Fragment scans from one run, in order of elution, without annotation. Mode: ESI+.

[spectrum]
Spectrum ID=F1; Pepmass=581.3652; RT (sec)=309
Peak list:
80.949 7, 85.026 6, 99.042 8, 111.008 8
111.079 7, 115.074 7, 123.043 9, 125.126 6
137.056 10, 137.097 7, 147.106 5, 160.089 7
179.040 5, 189.023 7, 194.942 7, 220.140 7
252.124 7, 253.141 6, 259.001 6, 259.064 9
269.139 6, 281.147 6, 293.144 7, 295.138 7
324.980 8, 331.162 6, 365.187 6, 377.247 7
379.192 6, 399.160 6, 450.250 7, 469.253 7
507.238 7, 510.016 7, 531.051 6, 581.363 100

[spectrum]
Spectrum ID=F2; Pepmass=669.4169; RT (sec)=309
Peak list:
86.098 11, 89.061 11, 114.915 10, 120.050 11
139.006 11, 139.079 10, 147.079 11, 149.094 12
172.039 12, 212.089 15, 220.140 12, 223.094 13
235.129 10, 239.090 11, 251.134 10, 254.134 18
265.184 10, 287.145 10, 293.112 11, 293.180 10
297.109 10, 307.148 10, 329.152 10, 330.198 10
410.874 10, 475.916 11, 485.468 10, 509.176 12
541.131 14, 541.511 13, 577.915 13, 597.313 11
624.544 10, 667.165 11, 667.324 10, 669.419 100

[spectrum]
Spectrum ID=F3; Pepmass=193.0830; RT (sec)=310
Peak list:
79.053 29, 88.023 44, 98.985 20, 99.985 19
109.101 50, 110.973 19, 120.080 14, 133.960 19
135.047 68, 137.095 22, 141.948 24, 149.059 31
150.955 17, 151.110 38, 151.935 81, 153.127 16
165.096 32, 168.920 28, 175.120 29, 193.085 100

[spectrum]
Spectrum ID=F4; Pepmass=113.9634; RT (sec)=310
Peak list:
89.999 19, 90.947 12, 100.943 18, 103.010 12
113.964 100

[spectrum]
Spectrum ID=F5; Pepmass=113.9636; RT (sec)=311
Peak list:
84.961 15, 86.974 8, 90.001 22, 90.020 23
90.944 9, 94.997 16, 97.027 9, 97.063 28
100.948 5, 108.955 4, 113.964 100

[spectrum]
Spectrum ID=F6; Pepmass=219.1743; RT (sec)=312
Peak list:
79.060 7, 83.976 6, 84.959 11, 114.947 6
115.078 11, 123.084 14, 135.081 8, 135.118 11
135.927 3, 137.051 14, 141.022 8, 157.019 8
161.097 8, 163.819 8, 165.895 4, 173.122 7
175.112 7, 176.979 6, 180.039 9, 180.117 9
201.055 8, 203.133 8, 203.977 8, 219.177 100

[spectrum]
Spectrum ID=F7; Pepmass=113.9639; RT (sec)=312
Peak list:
81.997 5, 90.955 5, 96.082 6, 97.061 3
100.944 14, 101.005 5, 113.963 100

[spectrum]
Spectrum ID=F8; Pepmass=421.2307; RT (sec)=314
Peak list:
80.060 24, 83.083 16, 95.044 17, 102.098 19
113.058 16, 122.972 16, 136.048 23, 137.057 16
141.053 21, 146.982 22, 164.054 19, 171.039 17
171.147 17, 183.101 21, 187.997 17, 191.066 20
197.054 20, 197.118 17, 203.045 18, 203.122 16
205.064 16, 212.865 16, 234.137 17, 235.089 19
265.021 18, 271.122 15, 287.151 24, 295.198 33
317.088 22, 333.051 16, 338.151 18, 339.135 24
341.905 15, 373.998 16, 419.078 18, 421.230 100

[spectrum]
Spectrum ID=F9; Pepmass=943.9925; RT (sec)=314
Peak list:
123.039 12, 136.046 17, 151.114 13, 161.090 10
179.149 18, 181.049 12, 183.952 12, 195.083 16
197.078 24, 223.102 20, 225.863 13, 257.132 12
297.133 14, 304.321 13, 321.070 11, 329.057 10
361.116 15, 402.792 11, 406.209 10, 407.108 12
453.018 20, 467.264 10, 468.983 11, 470.848 12
479.509 14, 522.313 10, 527.015 14, 529.181 14
655.192 12, 658.722 12, 751.614 12, 767.846 11
807.039 10, 812.754 13, 941.500 16, 943.997 100

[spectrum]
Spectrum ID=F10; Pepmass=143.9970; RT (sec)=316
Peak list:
84.960 26, 97.964 4, 97.990 20, 101.955 4
103.023 13, 103.954 17, 104.008 33, 113.962 9
116.006 6, 116.952 8, 120.952 13, 121.966 100
122.020 12, 122.970 4, 124.991 6, 125.099 10
125.992 12, 131.964 35, 137.999 15

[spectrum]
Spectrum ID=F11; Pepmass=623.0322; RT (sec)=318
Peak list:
149.947 25, 167.940 40, 168.985 18, 212.915 36
223.937 24, 225.931 37, 227.927 73, 228.912 19
229.922 46, 243.941 26, 245.934 52, 247.932 38
248.917 30, 249.931 31, 267.944 37, 268.924 31
269.934 30, 270.918 29, 274.929 22, 285.952 23
287.947 21, 289.954 18, 290.927 64, 292.918 18
311.954 24, 331.956 50, 351.952 20, 352.940 19
413.972 31, 414.984 18, 416.939 22, 475.996 23
477.985 31, 540.006 25, 558.030 23, 623.038 100

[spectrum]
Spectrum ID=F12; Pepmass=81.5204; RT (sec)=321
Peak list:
75.010 17, 76.499 15, 76.515 100, 79.019 100

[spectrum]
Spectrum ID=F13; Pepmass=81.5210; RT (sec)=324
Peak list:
75.010 19, 75.511 9, 76.518 39, 79.018 100

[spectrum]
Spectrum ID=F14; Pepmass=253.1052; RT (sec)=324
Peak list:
85.032 45, 87.045 57, 95.047 37, 113.092 43
113.974 36, 121.000 42, 123.040 81, 123.083 40
123.118 37, 132.963 35, 133.101 47, 137.099 46
139.074 42, 143.984 43, 151.982 53, 153.095 92
165.057 59, 165.092 39, 179.067 51, 185.124 49
189.104 64, 191.145 36, 193.083 100, 194.116 41
195.139 43, 198.106 41, 202.982 43, 207.208 39
209.119 45, 210.022 58, 211.113 58, 214.054 70
216.010 51, 217.149 69, 235.094 87, 241.152 57

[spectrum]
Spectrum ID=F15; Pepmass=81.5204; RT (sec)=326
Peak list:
76.515 97, 79.017 100

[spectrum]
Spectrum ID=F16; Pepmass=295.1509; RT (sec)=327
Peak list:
83.085 16, 83.929 16, 84.958 14, 95.048 11
97.063 13, 98.977 14, 108.998 12, 111.004 11
123.044 13, 132.976 11, 134.941 11, 140.047 11
159.120 17, 163.153 15, 165.093 11, 167.039 10
173.095 27, 177.163 15, 179.105 11, 181.083 18
183.007 13, 185.013 12, 189.043 12, 206.022 10
209.119 15, 211.203 14, 223.128 14, 230.990 12
248.993 10, 251.082 11, 256.979 10, 271.214 13
275.125 11, 275.170 11, 293.131 19, 295.150 100

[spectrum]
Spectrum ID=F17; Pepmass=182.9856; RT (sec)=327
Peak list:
83.086 10, 84.046 12, 84.958 8, 96.936 10
97.971 13, 101.947 10, 106.940 5, 112.955 6
113.964 41, 117.042 10, 119.083 7, 123.079 43
124.080 9, 131.974 3, 137.100 14, 137.129 4
140.945 9, 141.933 8, 141.957 100, 142.959 12
149.057 8, 151.110 10, 153.960 10, 154.964 9
155.111 8, 159.942 9, 159.970 28, 162.004 9
165.090 22, 165.125 6, 167.107 8

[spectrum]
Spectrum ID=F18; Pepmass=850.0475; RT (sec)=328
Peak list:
99.049 6, 109.102 4, 123.042 6, 123.081 5
153.099 5, 165.066 6, 190.929 4, 196.040 4
224.943 4, 226.981 4, 227.924 9, 228.909 8
229.919 5, 233.110 4, 234.964 6, 236.959 6
238.933 4, 244.920 5, 245.941 8, 246.924 7
247.937 5, 251.126 4, 269.070 4, 283.144 4
324.147 4, 329.025 4, 453.957 6, 458.251 4
472.977 7, 477.233 5, 523.951 7, 533.181 4
675.983 11, 808.000 100, 809.024 7, 850.056 16

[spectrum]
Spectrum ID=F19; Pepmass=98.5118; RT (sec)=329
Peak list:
77.909 7, 78.001 30, 78.037 10, 78.997 11
86.942 5, 87.004 100, 87.099 7, 88.004 34
89.002 41, 89.962 12, 96.011 38

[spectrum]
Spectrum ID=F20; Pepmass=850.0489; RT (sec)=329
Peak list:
78.984 3, 121.067 4, 139.005 4, 169.954 3
174.993 3, 175.991 5, 204.066 3, 215.889 3
222.131 5, 227.928 13, 237.116 4, 237.942 4
245.939 5, 248.916 4, 252.839 3, 283.005 4
312.894 3, 319.937 4, 332.037 3, 347.860 3
348.972 4, 369.061 3, 388.825 4, 431.943 4
458.074 4, 473.300 3, 523.984 4, 542.275 4
543.952 4, 655.975 11, 675.984 16, 677.002 5
808.001 100, 809.014 28, 810.018 6, 850.048 4

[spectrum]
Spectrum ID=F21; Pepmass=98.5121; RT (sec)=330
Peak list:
77.002 21, 78.001 14, 79.021 14, 80.967 12
82.998 11, 86.008 21, 87.004 100, 88.004 22
96.007 15, 97.010 7

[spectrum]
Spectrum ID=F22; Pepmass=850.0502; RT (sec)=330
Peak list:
128.111 3, 149.946 3, 161.977 3, 168.950 3
173.993 4, 182.087 3, 185.088 4, 189.092 4
216.953 7, 225.931 3, 227.926 9, 228.909 7
229.922 7, 239.033 3, 244.923 4, 245.939 11
248.920 3, 253.117 4, 262.978 3, 313.166 3
320.927 4, 359.942 3, 386.940 3, 443.250 3
444.023 3, 451.953 7, 474.063 3, 505.246 4
543.957 4, 599.398 3, 675.971 10, 694.009 4
808.002 100, 809.010 22, 810.999 3, 850.038 6

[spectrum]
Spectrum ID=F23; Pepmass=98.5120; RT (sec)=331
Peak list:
77.002 11, 78.001 40, 79.020 13, 82.994 7
87.004 100, 88.004 19, 89.003 15, 96.010 39
97.007 39

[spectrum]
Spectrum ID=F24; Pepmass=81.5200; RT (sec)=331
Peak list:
76.998 18, 77.016 14, 79.019 100, 79.046 8

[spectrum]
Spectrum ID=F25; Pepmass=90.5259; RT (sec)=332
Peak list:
77.999 20, 78.999 6, 79.017 10, 79.066 2
81.943 5, 81.960 2, 82.997 5, 87.004 100
88.004 10, 88.025 18

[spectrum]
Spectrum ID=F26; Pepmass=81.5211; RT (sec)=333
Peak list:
76.515 100, 79.019 89, 79.050 18

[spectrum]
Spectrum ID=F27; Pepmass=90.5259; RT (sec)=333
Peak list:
78.000 48, 78.998 8, 79.997 19, 82.998 18
83.997 6, 87.004 100, 88.002 10, 88.022 8
89.003 10

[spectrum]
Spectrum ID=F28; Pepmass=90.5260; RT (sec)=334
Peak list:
77.999 17, 79.000 11, 79.018 7, 87.004 100
88.005 18, 88.023 13, 89.002 8

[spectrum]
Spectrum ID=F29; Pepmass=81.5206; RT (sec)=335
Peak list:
76.515 29, 79.018 100, 79.520 12

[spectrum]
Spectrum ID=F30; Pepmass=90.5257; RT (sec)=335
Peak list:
77.014 10, 78.000 33, 79.020 12, 81.936 15
82.996 11, 87.004 100, 88.005 25, 88.023 11
89.000 11

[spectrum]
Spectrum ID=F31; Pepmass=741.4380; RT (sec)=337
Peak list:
82.033 6, 114.067 6, 123.082 7, 133.087 5
138.089 4, 141.088 4, 193.064 5, 196.100 5
205.131 4, 212.058 4, 221.953 5, 233.116 4
237.107 5, 242.912 4, 269.146 5, 277.061 6
285.128 4, 287.106 5, 350.230 4, 371.034 5
375.274 5, 383.948 4, 385.185 7, 397.457 5
401.277 5, 427.187 5, 491.279 6, 506.147 5
512.145 5, 622.697 5, 695.302 5, 721.144 5
737.489 9, 738.494 6, 739.446 5, 741.439 100

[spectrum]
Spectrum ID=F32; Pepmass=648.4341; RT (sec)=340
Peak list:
89.059 38, 93.071 13, 113.060 12, 115.077 19
119.048 12, 123.042 29, 133.096 12, 141.058 17
163.074 14, 165.022 12, 165.089 15, 193.121 16
201.089 14, 205.137 16, 227.089 16, 233.187 24
257.134 12, 277.214 17, 283.115 16, 301.143 14
319.111 12, 329.151 15, 332.962 14, 344.181 13
355.097 16, 358.143 16, 379.091 12, 403.204 13
416.204 14, 424.229 13, 447.262 13, 461.321 13
491.181 12, 603.409 23, 609.279 15, 648.428 100

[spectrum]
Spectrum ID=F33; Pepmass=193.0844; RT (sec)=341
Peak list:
77.008 20, 78.925 30, 96.052 13, 98.074 20
99.045 24, 103.978 25, 105.001 17, 107.046 11
133.030 16, 135.041 100, 136.047 26, 136.957 11
138.948 17, 149.998 19, 150.937 25, 151.110 18
151.937 25, 169.953 21, 170.949 8, 170.971 25
177.090 15, 179.990 24, 193.087 65

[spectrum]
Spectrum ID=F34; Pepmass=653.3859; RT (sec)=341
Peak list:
95.047 9, 112.994 8, 121.102 10, 132.112 6
145.051 10, 177.107 10, 181.084 6, 195.105 8
204.013 10, 219.008 7, 253.103 6, 262.159 6
266.962 6, 269.144 7, 271.125 12, 272.972 6
283.118 10, 290.187 6, 295.144 6, 307.160 7
320.813 6, 324.237 6, 325.117 6, 327.248 7
331.104 6, 331.168 6, 355.018 6, 401.415 7
455.239 8, 461.331 8, 548.053 8, 554.137 6
555.443 8, 599.008 6, 609.073 6, 653.387 100

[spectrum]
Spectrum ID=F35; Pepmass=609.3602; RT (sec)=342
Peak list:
87.043 4, 97.067 3, 123.044 10, 124.990 3
130.099 3, 131.089 3, 139.038 3, 149.096 4
153.091 3, 155.032 3, 179.066 4, 181.083 3
185.078 4, 202.086 5, 209.081 4, 211.095 3
215.037 3, 225.043 3, 233.085 4, 237.166 4
274.128 3, 283.116 3, 285.004 3, 295.148 6
297.133 3, 298.164 3, 308.111 5, 323.154 4
329.162 6, 349.269 3, 356.951 3, 389.161 3
403.200 3, 592.291 3, 607.272 3, 609.362 100

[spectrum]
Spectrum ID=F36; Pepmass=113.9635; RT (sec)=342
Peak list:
80.997 16, 90.950 25, 97.066 11, 99.005 17
99.994 15, 101.900 5, 113.963 100

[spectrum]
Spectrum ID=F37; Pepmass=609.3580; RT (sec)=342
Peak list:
93.069 12, 99.044 5, 99.079 5, 118.073 6
123.045 8, 123.085 7, 125.019 10, 125.062 7
132.965 6, 134.927 5, 137.055 7, 147.116 6
157.021 6, 162.921 5, 181.087 6, 188.071 7
189.045 5, 189.122 6, 193.082 6, 201.979 6
205.117 6, 243.146 9, 248.063 6, 271.121 6
293.136 11, 300.043 6, 306.008 5, 306.180 10
346.668 6, 380.119 6, 423.438 6, 427.093 7
443.212 6, 489.003 8, 564.360 6, 609.358 100

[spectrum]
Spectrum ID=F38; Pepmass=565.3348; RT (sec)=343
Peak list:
83.081 2, 86.031 2, 93.070 2, 115.075 6
116.031 2, 123.041 4, 123.079 4, 143.108 3
151.078 3, 157.012 2, 170.053 4, 180.946 2
182.037 3, 183.103 2, 185.041 3, 195.074 3
195.092 3, 197.075 3, 207.101 4, 219.105 2
248.154 3, 265.178 2, 309.168 3, 309.335 4
310.310 2, 319.970 2, 331.150 2, 341.154 3
357.383 3, 405.938 2, 491.478 2, 507.384 2
562.424 3, 563.286 4, 563.343 4, 565.335 100

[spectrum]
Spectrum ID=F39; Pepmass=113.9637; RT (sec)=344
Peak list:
80.998 5, 83.012 4, 83.059 5, 89.964 5
90.015 12, 90.943 5, 94.999 6, 99.013 7
100.003 5, 102.009 2, 103.010 5, 103.952 5
109.014 5, 113.963 100

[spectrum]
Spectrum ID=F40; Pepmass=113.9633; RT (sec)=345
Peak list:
83.013 10, 89.999 7, 90.948 23, 91.001 14
93.999 8, 100.944 7, 101.008 9, 103.015 7
111.044 5, 113.963 100

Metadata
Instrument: maXis
Run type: blank
Method: maXis
Title: UCSF E lenta cultures of 30 isolates
